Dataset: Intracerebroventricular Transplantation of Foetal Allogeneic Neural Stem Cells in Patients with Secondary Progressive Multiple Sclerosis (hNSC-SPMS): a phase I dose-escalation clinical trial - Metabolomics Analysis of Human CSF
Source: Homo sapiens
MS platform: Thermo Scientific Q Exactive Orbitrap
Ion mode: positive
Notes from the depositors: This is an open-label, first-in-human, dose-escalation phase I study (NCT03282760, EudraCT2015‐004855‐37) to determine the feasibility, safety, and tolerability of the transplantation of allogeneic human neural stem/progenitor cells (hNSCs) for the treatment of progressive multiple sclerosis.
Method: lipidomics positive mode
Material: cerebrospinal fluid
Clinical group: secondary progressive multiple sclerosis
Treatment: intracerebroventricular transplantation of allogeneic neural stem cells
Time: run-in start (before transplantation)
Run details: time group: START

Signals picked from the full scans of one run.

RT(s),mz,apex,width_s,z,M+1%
225,288.2532,1.6e4,60,-,-
225,160.1332,1.5e4,26,-,-
225,183.1129,1.5e4,9,-,-
225,154.0975,1.4e4,13,-,-
227,300.1674,1.5e4,33,-,-
227,135.0837,1.2e4,7,-,-
228,972.8984,7.3e4,14,1,72
228,261.1484,2.7e4,96,-,-
229,135.0805,1.2e5,89,-,-
229,431.2429,1.2e5,82,-,-
229,937.8608,9.3e4,17,1,81
229,527.3198,7.3e4,89,-,-
229,486.2757,5.1e4,83,-,-
229,449.2731,2.9e4,74,-,-
229,136.9402,2.7e4,39,-,-
229,526.2819,2.7e4,73,-,-
229,316.9203,2.7e4,48,-,-
229,227.0832,2.4e4,72,-,-
229,1116.9955,2.3e4,10,1,93
229,575.3198,2.2e4,69,-,-
229,493.4081,1.8e4,22,-,-
229,1286.1873,1.3e4,16,-,-
231,467.2622,1.3e5,83,-,-
231,462.2935,3.7e4,77,-,-
231,720.4099,3.4e4,85,-,-
231,702.3994,3.0e4,81,-,-
231,467.2433,2.4e4,70,-,-
231,734.3894,2.3e4,68,-,-
231,457.1991,1.7e4,65,-,-
231,776.9900,1.4e4,14,-,-
231,604.3265,1.2e4,12,-,-
233,297.2900,1.5e4,20,-,-
235,449.1489,1.4e4,10,-,-
236,344.3524,2.0e4,30,-,-
237,316.3210,3.7e4,48,-,-
237,142.1227,2.0e4,64,-,-
237,768.4107,1.5e4,30,-,-
238,412.1884,5.2e4,53,1,26
238,490.3163,3.2e4,96,-,-
238,661.3574,2.9e4,66,-,-
238,397.1417,2.7e4,78,-,-
238,174.1489,2.1e4,23,-,-
238,202.1801,2.1e4,36,-,-
238,396.1750,1.7e4,39,-,-
238,144.1383,1.7e4,25,-,-
238,644.9320,1.4e4,14,-,-
238,367.3764,1.4e4,30,-,-
238,792.9638,1.3e4,16,-,-
238,189.0909,1.3e4,31,-,-
238,329.1747,1.3e4,14,-,-
238,135.0837,1.2e4,8,-,-
238,136.1121,1.2e4,8,-,-
240,130.1592,1.4e5,100,1,11
240,448.2693,9.1e4,83,-,-
240,450.2487,2.5e4,74,-,-
240,239.2249,2.0e4,57,-,-
240,453.1166,1.1e4,10,-,-
241,231.0683,1.3e4,8,-,-
241,501.0864,1.3e4,22,-,-
241,245.0561,1.1e4,9,-,-
242,498.2487,1.6e4,51,-,-
242,136.0838,1.4e4,27,-,-
242,395.1818,1.2e4,12,-,-
244,252.1310,1.3e4,9,-,-
244,181.1699,1.2e4,8,-,-
245,205.0037,4.2e4,86,-,-
245,432.2466,2.7e4,66,-,-
245,590.4262,1.2e4,8,-,-
246,180.1746,1.0e4,17,-,-
248,420.2462,9.6e4,86,-,-
248,394.1796,4.8e4,85,-,-
250,184.1333,1.2e4,17,-,-
251,447.0996,1.3e4,26,-,-
251,163.0753,1.2e4,16,-,-
253,396.2286,8.2e4,85,-,-
253,413.2322,3.6e4,87,-,-
253,643.3461,3.0e4,79,-,-
253,469.0926,1.4e4,18,-,-
253,357.1400,1.3e4,30,-,-
253,604.3265,1.2e4,10,-,-
254,525.1888,4.2e4,70,-,-
254,472.1314,2.6e4,48,-,-
254,201.0719,2.5e4,77,-,-
254,283.0472,1.5e4,27,-,-
254,263.2693,1.2e4,17,-,-
255,205.0671,1.8e4,39,-,-
255,202.0675,1.7e4,26,-,-
255,258.2702,1.6e4,43,-,-
257,161.0960,3.4e4,87,-,-
257,195.0541,1.5e4,12,-,-
257,442.1784,1.3e4,18,-,-
257,198.1489,1.3e4,26,-,-
258,493.1664,2.3e4,63,-,-
258,279.2319,1.4e4,40,-,-
258,399.1655,1.4e4,13,-,-
258,221.0446,1.3e4,10,-,-
259,198.2046,1.1e5,96,-,-
259,477.1889,7.4e4,60,-,-
259,239.1008,3.5e4,40,-,-
259,416.2150,2.4e4,76,-,-
